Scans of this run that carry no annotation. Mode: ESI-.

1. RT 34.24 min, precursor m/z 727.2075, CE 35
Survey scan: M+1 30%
strong (>30%): 565.2704

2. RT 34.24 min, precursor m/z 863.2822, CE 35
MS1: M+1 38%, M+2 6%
strong (>30%): 445.2321
medium (5-30%): 568.3634
weak (<5%): 494.1338 845.2177 448.3928 727.3629 567.2021 672.4865 474.1038 569.4289

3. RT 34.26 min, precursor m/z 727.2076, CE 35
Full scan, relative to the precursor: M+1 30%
strong (>30%): 565.2552

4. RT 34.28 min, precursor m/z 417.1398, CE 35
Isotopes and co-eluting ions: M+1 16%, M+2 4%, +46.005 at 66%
strong (>30%): 311.0529
medium (5-30%): 293.1197 220.9458 148.9586 255.1121 160.8480 251.0089
weak (<5%): 191.0494 131.0870 253.9980

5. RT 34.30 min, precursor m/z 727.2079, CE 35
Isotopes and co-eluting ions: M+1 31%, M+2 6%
strong (>30%): 565.2708

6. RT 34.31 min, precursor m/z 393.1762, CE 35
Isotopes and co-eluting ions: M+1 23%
strong (>30%): 347.1295 178.9771
medium (5-30%): 375.2516 143.0143
weak (<5%): 118.9692 160.9308 349.1878 231.1772 333.2113 363.4206

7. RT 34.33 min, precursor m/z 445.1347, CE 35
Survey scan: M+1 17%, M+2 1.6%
strong (>30%): 427.2596 269.2012 385.2610 175.0105 383.1293 160.9327
medium (5-30%): 157.0164 401.1721 327.1703 309.1376

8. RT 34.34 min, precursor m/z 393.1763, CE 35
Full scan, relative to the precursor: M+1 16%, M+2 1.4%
strong (>30%): 347.1883 179.0015
medium (5-30%): 375.2029 160.9417 112.9859 143.1332
weak (<5%): 231.2014 131.0201 118.9515 374.2471

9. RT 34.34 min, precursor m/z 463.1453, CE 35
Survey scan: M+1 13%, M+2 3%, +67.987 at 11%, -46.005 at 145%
strong (>30%): 375.2217 417.2594 419.2289 300.8614 357.1844
medium (5-30%): 323.2746 445.2856 391.0912 331.1850 287.0954

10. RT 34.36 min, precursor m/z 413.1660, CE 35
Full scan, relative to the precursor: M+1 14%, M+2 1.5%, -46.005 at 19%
strong (>30%): 367.2697
weak (<5%): 243.0523 259.0721

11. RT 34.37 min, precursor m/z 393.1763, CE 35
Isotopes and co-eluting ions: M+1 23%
strong (>30%): 347.1436 179.0127
medium (5-30%): 375.2248 160.8417
weak (<5%): 112.9995 118.9840 231.1805 131.0088 345.1790

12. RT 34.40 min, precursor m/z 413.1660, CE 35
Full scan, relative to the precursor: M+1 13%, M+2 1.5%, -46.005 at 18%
strong (>30%): 367.2203
weak (<5%): 243.1629 259.0523 240.9861

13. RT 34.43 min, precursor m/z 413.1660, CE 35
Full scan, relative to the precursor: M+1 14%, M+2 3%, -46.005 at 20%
strong (>30%): 367.2512
medium (5-30%): 243.0469 259.0925
weak (<5%): 240.9886 265.2477 369.1119 261.1418

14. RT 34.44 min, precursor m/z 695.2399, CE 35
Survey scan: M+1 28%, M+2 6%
strong (>30%): 649.2415
medium (5-30%): 651.3340 677.1630 518.2782 578.9255
weak (<5%): 633.3789 503.2036 497.0325 270.9613 631.4337

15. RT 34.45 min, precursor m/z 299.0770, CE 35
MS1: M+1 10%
strong (>30%): 136.9488
weak (<5%): 92.8802

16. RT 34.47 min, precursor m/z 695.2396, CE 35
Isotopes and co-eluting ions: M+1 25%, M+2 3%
strong (>30%): 649.3122 651.2610
medium (5-30%): 651.8985
weak (<5%): 677.5581 487.1870 513.1711 676.7509 597.5604 559.6779 563.2753

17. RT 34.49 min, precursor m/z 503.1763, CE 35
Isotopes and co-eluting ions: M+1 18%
strong (>30%): 397.2137 485.1965 443.2982 461.4264 379.2272
medium (5-30%): 417.1962 460.7675 456.9897 457.9915 319.0045

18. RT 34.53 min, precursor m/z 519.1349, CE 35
strong (>30%): 501.2658 437.1671 357.2475
medium (5-30%): 372.2360 343.3580 473.2797 329.2180 475.1844 459.0665 399.3746

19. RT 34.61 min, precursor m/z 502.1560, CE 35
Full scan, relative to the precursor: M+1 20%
strong (>30%): 458.2959 201.8476 308.0861 158.1199 483.5099 388.3121 403.2745 484.2160 455.7293 164.9857

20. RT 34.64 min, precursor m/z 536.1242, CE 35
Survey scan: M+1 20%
strong (>30%): 491.8762 519.6165 327.2082 355.3630 473.2146 421.4343 458.4937 312.2525 286.1429 413.0637

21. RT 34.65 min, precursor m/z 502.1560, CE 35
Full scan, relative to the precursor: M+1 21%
strong (>30%): 201.9161 158.0360 458.2534 308.2737 484.2576 421.7182 483.1406 416.0219
medium (5-30%): 469.3860 165.0557

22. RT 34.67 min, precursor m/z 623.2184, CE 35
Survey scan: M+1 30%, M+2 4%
strong (>30%): 485.2415 347.1066 461.2122
medium (5-30%): 323.2092 579.3100 593.4672 577.3479
weak (<5%): 486.2096 272.9771 533.3228

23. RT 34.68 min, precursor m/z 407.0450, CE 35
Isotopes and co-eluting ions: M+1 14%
strong (>30%): 242.9972
weak (<5%): 389.3456 163.0591 361.0581 261.0423

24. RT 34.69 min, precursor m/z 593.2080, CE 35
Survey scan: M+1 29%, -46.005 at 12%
strong (>30%): 473.2900 547.2349 575.4537 434.2154 574.5034 353.1049
medium (5-30%): 584.1440 385.1585 448.3954 521.8834

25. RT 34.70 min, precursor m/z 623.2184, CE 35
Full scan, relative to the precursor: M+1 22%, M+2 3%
strong (>30%): 485.2755 347.1715
medium (5-30%): 461.0798 323.1172 248.9802 273.0435 419.4895
weak (<5%): 577.3230 299.1309 593.4686

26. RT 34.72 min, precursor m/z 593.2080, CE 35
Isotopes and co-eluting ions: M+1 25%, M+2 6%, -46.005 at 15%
strong (>30%): 547.2358 549.4339
medium (5-30%): 473.2991 548.7991 365.0303 533.3156 434.3088 479.4122 435.0770 575.2736

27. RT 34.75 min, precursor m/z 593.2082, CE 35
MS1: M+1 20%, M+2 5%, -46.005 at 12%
strong (>30%): 547.3428 549.2685
medium (5-30%): 383.1684 533.0051 575.4031 473.1088 545.2014 434.3038 479.4492 293.1740

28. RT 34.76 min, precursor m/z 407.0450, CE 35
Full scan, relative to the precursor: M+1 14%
strong (>30%): 243.0124
weak (<5%): 389.3082 163.0649 361.2280

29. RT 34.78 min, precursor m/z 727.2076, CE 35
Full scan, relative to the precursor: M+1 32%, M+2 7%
strong (>30%): 565.3089
medium (5-30%): 566.2785

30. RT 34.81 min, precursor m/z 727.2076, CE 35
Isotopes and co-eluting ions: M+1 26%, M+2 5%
strong (>30%): 565.2534

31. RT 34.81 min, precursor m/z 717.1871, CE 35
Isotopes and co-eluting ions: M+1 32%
strong (>30%): 673.4446 699.5608 655.1805 299.2014
medium (5-30%): 417.2125 698.3610 681.5679 519.1630 543.3655 539.3245

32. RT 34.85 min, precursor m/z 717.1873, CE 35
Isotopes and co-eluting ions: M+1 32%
strong (>30%): 698.4543 673.5307 655.2623 555.1321 433.2801 699.2858
medium (5-30%): 378.4272 682.6071 645.6555 663.4150

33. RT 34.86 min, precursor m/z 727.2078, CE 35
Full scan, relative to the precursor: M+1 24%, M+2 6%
strong (>30%): 565.2892

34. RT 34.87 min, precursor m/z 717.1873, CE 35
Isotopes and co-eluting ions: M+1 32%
strong (>30%): 699.4725 672.2631 655.7438 385.1691 674.3793 556.2785 687.8054 416.7874 271.0406 664.3574

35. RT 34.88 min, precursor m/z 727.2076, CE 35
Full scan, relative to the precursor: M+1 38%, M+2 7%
strong (>30%): 565.2844

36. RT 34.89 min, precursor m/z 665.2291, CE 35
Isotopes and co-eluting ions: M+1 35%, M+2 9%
strong (>30%): 503.2534
medium (5-30%): 505.2979 621.2922 459.2871 521.2361 341.1945 315.2698 477.3608
weak (<5%): 485.2679 575.4115

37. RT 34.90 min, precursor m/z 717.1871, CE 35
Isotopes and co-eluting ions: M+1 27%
strong (>30%): 556.1948 674.3799 673.3984
medium (5-30%): 656.3426 700.0905 434.4977 586.4714 675.4361 501.2393 303.9109

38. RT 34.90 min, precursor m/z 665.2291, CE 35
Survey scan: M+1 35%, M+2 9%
strong (>30%): 503.3082 504.2856
medium (5-30%): 505.2820 521.3164 459.2737 506.2847 621.2773 341.2282 522.2963
weak (<5%): 485.2824

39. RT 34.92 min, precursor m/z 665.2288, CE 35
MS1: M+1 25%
strong (>30%): 503.2770
medium (5-30%): 505.3159 521.3532 621.3506 459.2997 341.2394 485.3398 477.3708
weak (<5%): 575.4173 221.0977

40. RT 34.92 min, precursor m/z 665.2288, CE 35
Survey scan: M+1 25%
strong (>30%): 503.3176 504.2909
medium (5-30%): 505.3311 521.3073 459.1559 341.2768 622.2608 506.3078 621.2947 460.2794

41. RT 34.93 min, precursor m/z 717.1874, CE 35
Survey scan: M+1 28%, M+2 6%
strong (>30%): 556.2205 700.2253
medium (5-30%): 674.5526 557.2304 540.2289 563.2570 323.0986 394.2311 423.3674 479.8878

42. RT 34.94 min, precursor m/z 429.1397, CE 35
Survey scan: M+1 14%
strong (>30%): 251.1438
medium (5-30%): 179.0465 267.1857 163.0417 411.3712 383.1642 205.0363 142.9171
weak (<5%): 401.2068 221.1122

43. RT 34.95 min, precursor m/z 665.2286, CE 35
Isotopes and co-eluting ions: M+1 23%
strong (>30%): 503.3674
medium (5-30%): 505.2636 521.4167 621.2621 459.3383 341.1500 477.2253 315.2649
weak (<5%): 647.2632 485.2630

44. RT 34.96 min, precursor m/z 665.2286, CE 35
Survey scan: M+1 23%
strong (>30%): 503.2880 504.2807
medium (5-30%): 505.2977 521.2282 522.3936 506.2739 460.3020 341.2027 621.3578 459.2535

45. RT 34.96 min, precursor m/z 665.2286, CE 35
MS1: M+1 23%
strong (>30%): 504.3357 505.3743 503.3314
medium (5-30%): 506.3456 522.4521 622.2335 507.3608 460.3561 521.4161
weak (<5%): 478.4240

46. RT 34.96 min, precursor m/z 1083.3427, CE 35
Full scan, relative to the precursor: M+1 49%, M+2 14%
strong (>30%): 665.4184 920.9646 1038.6115 767.2435 597.3179 721.1835 1001.6069 782.7316
medium (5-30%): 1065.4297

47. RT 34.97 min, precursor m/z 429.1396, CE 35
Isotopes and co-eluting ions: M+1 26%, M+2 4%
strong (>30%): 251.1652 178.8877
medium (5-30%): 267.1183 410.9057 266.2259 205.0792 143.0840 177.1560 399.3511 160.8173

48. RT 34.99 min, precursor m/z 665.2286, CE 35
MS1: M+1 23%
strong (>30%): 505.3375 504.2955 503.2775
medium (5-30%): 506.2784 507.2550 523.3928 522.3058 623.3309 459.2219 341.2732

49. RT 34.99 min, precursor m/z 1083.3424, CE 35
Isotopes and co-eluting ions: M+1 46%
strong (>30%): 905.9924 727.2823 721.1893 943.3994 441.3062 719.5211
medium (5-30%): 954.5233

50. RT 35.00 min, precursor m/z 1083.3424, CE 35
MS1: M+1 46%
strong (>30%): 1036.4983 1062.4421 775.6449 918.5138 952.9038 719.5112 1065.2803 665.2951 1061.3783

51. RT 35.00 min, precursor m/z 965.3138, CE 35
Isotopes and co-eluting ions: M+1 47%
strong (>30%): 621.2463 921.5998 631.1386 547.2233 611.3943 948.6492 709.4171 719.2875 802.7159
medium (5-30%): 596.0584

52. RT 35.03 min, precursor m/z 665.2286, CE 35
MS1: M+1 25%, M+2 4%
strong (>30%): 504.3013 503.3937 505.3254
medium (5-30%): 506.3121 522.3058 507.3989 460.2881 342.2014 623.3610 622.2914

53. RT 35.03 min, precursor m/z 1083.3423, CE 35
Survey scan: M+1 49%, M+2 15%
strong (>30%): 1000.8591 787.4280 394.9406 1025.8573 807.0383
medium (5-30%): 601.2805 728.5262 721.1313

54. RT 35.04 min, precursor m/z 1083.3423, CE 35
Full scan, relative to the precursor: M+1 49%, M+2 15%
strong (>30%): 650.3188 665.3270 922.3724 1066.5222
medium (5-30%): 722.2662 1022.5089 689.0992

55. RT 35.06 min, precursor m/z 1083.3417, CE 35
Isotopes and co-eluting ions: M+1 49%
strong (>30%): 1067.6760 654.2955
medium (5-30%): 698.6386 611.1779 964.3131 1048.2128

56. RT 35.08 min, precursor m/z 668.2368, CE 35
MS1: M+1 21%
strong (>30%): 505.3011 506.2645 504.3392
medium (5-30%): 507.3633 503.2444 523.4679 624.3035 650.4391 524.4129 461.1848

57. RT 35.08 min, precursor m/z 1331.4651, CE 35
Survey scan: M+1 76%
strong (>30%): 1169.4050
medium (5-30%): 1197.1500

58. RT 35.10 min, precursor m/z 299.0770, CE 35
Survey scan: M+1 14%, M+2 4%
strong (>30%): 136.9554
weak (<5%): 93.0201

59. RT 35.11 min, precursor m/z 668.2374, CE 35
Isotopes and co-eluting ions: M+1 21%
strong (>30%): 505.3262 506.3113 504.3823 507.3818
medium (5-30%): 508.4012 503.2327 523.3838 650.3786 624.3254 649.2808

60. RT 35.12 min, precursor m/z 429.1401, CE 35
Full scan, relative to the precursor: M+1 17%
strong (>30%): 251.1643 178.9977
medium (5-30%): 267.1217 399.1840 266.1757 265.0853 248.1236 163.1129 161.0519 249.1016

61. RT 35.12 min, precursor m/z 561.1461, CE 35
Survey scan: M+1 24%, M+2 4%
strong (>30%): 517.2943
medium (5-30%): 543.0086 355.2706 308.3207
weak (<5%): 192.9986 515.0804 445.3453 473.1337 471.3076 519.2916

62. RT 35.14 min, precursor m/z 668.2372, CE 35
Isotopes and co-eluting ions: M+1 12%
strong (>30%): 505.3072 506.2551 504.2510 507.2931
medium (5-30%): 523.3152 508.4122 503.2036 624.5246 650.3720 343.3856

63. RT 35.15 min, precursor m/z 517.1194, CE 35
strong (>30%): 337.1661 355.1967 193.0979 473.3701
medium (5-30%): 481.1447 471.0739 499.2279 431.3823 450.9758 472.6763

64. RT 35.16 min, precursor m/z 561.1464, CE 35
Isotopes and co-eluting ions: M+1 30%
strong (>30%): 517.3293
medium (5-30%): 355.2874 543.3000 193.1687
weak (<5%): 308.2031 309.1061 423.1886 488.8936 515.1080 432.2197

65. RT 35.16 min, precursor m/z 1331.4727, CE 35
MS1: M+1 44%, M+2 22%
strong (>30%): 1304.4153
medium (5-30%): 1313.1284 964.8615 1009.0422

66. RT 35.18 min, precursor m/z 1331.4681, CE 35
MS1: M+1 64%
strong (>30%): 1141.1899 1312.7029
medium (5-30%): 975.5397

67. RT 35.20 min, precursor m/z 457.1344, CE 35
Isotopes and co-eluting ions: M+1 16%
strong (>30%): 162.9525
medium (5-30%): 293.1943 233.1612
weak (<5%): 439.3619 359.0411 191.0330 295.2151 438.0951

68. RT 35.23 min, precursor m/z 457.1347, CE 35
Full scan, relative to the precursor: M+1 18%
strong (>30%): 162.9495
medium (5-30%): 293.1949 233.1340
weak (<5%): 439.3086 191.0067 393.4466

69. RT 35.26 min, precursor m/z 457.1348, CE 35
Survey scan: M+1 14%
strong (>30%): 163.0606
medium (5-30%): 293.1058 233.1160
weak (<5%): 411.1964 359.4194 439.2387 413.3455 191.1451 433.3226 351.1440

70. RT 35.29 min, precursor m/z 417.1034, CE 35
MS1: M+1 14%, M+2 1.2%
strong (>30%): 241.1283 285.1150 152.0095
medium (5-30%): 163.0901 151.0376 179.0347 399.0877 177.1082 373.1907 267.1469

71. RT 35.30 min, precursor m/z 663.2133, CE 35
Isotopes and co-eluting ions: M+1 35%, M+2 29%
strong (>30%): 381.3357 645.3517 619.2538 485.1639 339.2111 465.3096 219.2419 477.3088 304.9536
medium (5-30%): 224.9631

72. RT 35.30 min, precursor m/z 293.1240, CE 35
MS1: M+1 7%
strong (>30%): 131.0704
medium (5-30%): 275.1640 101.0092 128.0066 112.9189 173.1210
weak (<5%): 118.8333 88.9285 84.9235 178.9883

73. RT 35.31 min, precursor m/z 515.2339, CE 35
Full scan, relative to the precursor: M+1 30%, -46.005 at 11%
strong (>30%): 469.3279 471.2187
medium (5-30%): 497.2145 351.1262 342.2057 441.2220 479.3599 341.2138 339.1766
weak (<5%): 506.1838

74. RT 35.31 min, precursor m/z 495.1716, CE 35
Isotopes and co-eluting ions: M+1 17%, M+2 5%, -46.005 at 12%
strong (>30%): 333.1108
medium (5-30%): 273.0490 171.0651 449.4051 243.0292
weak (<5%): 448.7865 477.2980 451.4125 405.2590 213.0703

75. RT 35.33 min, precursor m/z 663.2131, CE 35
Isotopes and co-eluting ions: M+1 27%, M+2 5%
strong (>30%): 381.3139 644.9637 339.1117 304.9715 201.2299 645.5667 320.9993 221.0374 219.1034 485.1971

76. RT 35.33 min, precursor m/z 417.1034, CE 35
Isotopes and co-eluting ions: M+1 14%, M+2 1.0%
strong (>30%): 241.1310 151.9652 285.0869
medium (5-30%): 150.9820 163.0696 399.2705 178.9598 153.0129 267.0817 207.1380

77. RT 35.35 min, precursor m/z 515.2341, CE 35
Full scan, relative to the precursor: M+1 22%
strong (>30%): 469.3030
medium (5-30%): 471.2455 428.8068 497.4299 479.3787 449.3957 441.2933
weak (<5%): 377.1787 483.2397 270.9948

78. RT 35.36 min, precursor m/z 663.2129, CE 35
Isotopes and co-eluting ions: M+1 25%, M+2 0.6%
strong (>30%): 381.2192 219.0244 243.1194 465.2162 645.1986
medium (5-30%): 441.3579 399.2027 483.0871 201.1464 339.2413

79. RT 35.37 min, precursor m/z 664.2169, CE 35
strong (>30%): 339.1219 381.2099 645.2990 646.3356 503.3718 305.0752 323.0677 521.2980 382.1885 465.2665

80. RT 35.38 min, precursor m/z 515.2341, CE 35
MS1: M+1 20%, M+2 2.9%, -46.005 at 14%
strong (>30%): 469.3923
medium (5-30%): 471.3085 479.1154
weak (<5%): 497.4504 477.3880 416.9399 275.2420 401.2460 344.3518 244.9438

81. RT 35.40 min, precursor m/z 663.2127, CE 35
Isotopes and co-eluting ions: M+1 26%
strong (>30%): 381.1942 645.1551 305.1567 201.0884 441.3564
medium (5-30%): 465.3009 399.1489 339.1758 382.2845 484.5445

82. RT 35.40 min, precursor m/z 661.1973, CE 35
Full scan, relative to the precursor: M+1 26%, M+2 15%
strong (>30%): 379.2391 499.1885 642.2480 643.3182 335.1616 517.2173 484.3523 221.0825
medium (5-30%): 617.3491 305.2434

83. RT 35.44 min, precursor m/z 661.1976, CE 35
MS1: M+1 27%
strong (>30%): 379.2311 499.3147 481.2235 335.2039 517.3237 336.3259 275.1437 617.2193 485.4935 221.1228

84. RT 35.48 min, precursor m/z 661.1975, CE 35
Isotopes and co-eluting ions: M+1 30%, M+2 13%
strong (>30%): 499.1129 379.2609 617.3158 517.2953 221.0478 642.3253 481.2540
medium (5-30%): 245.0952 501.4697 336.0740

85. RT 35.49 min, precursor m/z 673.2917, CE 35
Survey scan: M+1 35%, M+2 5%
strong (>30%): 575.3560
medium (5-30%): 293.2277 455.2535 553.1541
weak (<5%): 654.9545 539.2026 473.4419 515.1129 299.0177 355.4315

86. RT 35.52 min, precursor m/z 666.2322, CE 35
strong (>30%): 503.2980 505.3591 504.3325
medium (5-30%): 506.3666 521.4034 522.2123 647.7225 341.2091 621.6754 648.4016

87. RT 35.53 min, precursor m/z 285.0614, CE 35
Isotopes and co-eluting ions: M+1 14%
strong (>30%): 152.9396
weak (<5%): 109.0200

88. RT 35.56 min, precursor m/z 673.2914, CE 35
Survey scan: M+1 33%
strong (>30%): 576.3259
medium (5-30%): 293.2476 656.2731 554.2018 294.2531 456.3464 630.3467
weak (<5%): 588.1717 663.8057 638.2089

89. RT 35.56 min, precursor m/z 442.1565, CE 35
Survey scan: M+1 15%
strong (>30%): 424.2089 396.2824 354.1474 397.9051 362.1454 411.1165 423.1948 344.1567 258.1360 361.2882

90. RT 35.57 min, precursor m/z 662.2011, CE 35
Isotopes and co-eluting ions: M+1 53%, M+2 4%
strong (>30%): 379.0601 617.3607 380.1472 618.4686 625.9245 572.2783 221.0226
medium (5-30%): 500.4906 275.2348 644.4727

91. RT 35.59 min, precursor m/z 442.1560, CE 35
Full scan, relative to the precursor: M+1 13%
strong (>30%): 423.9255 346.9945 303.9112 312.1423 396.4120 376.8214 424.7241 193.0632 360.3658
medium (5-30%): 244.2066

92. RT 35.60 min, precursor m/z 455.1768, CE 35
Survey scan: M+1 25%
strong (>30%): 213.0529 437.3386 395.2447 198.9805 174.9727
medium (5-30%): 279.1089 357.3018 157.0644 335.1656 409.3235

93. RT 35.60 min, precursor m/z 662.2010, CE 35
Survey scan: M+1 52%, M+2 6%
strong (>30%): 501.3889 379.3214 499.5435 618.3862 380.1995 217.1338 644.5317 301.9675 484.9948 600.3274

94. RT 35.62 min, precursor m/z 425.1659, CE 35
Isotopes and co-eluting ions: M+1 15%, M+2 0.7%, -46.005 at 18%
strong (>30%): 379.2006

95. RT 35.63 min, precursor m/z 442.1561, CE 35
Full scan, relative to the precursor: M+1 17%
strong (>30%): 397.9567 243.0997 323.0683
medium (5-30%): 420.0603 179.0708 353.1486 181.1498 254.2295 421.4057 319.2091

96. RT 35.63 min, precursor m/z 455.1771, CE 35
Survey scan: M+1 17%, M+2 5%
strong (>30%): 213.0576 437.1519 395.3111 279.0929
medium (5-30%): 199.0261 175.0314 357.2195 436.4075 411.1947 161.0201

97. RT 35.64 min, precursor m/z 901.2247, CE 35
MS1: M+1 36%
strong (>30%): 563.2045
medium (5-30%): 269.0446 883.2966 431.2319
weak (<5%): 337.1149 781.2448 311.0471 725.3039 545.4048 605.3348

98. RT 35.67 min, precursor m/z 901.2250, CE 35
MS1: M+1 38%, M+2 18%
strong (>30%): 563.1979
medium (5-30%): 269.2062 883.4184 337.1644 431.1714
weak (<5%): 725.1653 311.1762 413.2084 781.3146 690.5534

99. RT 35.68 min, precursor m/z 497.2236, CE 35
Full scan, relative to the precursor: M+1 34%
strong (>30%): 451.3790
medium (5-30%): 321.2177 453.2206 479.2072 335.3715
weak (<5%): 411.1379 334.6952 285.1667 377.2237 407.2971

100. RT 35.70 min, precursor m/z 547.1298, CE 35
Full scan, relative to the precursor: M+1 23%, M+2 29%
strong (>30%): 503.2554
medium (5-30%): 465.2645
weak (<5%): 397.1630 529.5188 515.6238 447.5394 361.4128 385.1928 487.4393 517.5723

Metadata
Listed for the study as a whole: Petroselinum crispum, blank sample
Acquired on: LTQ-FT (Thermo Fisher Scientific)
Run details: tissue: root; organism: Petroselinum crispum; treatment: cultivation shelf grown, 34S labeled
Data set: LC-MS analysis of parsley
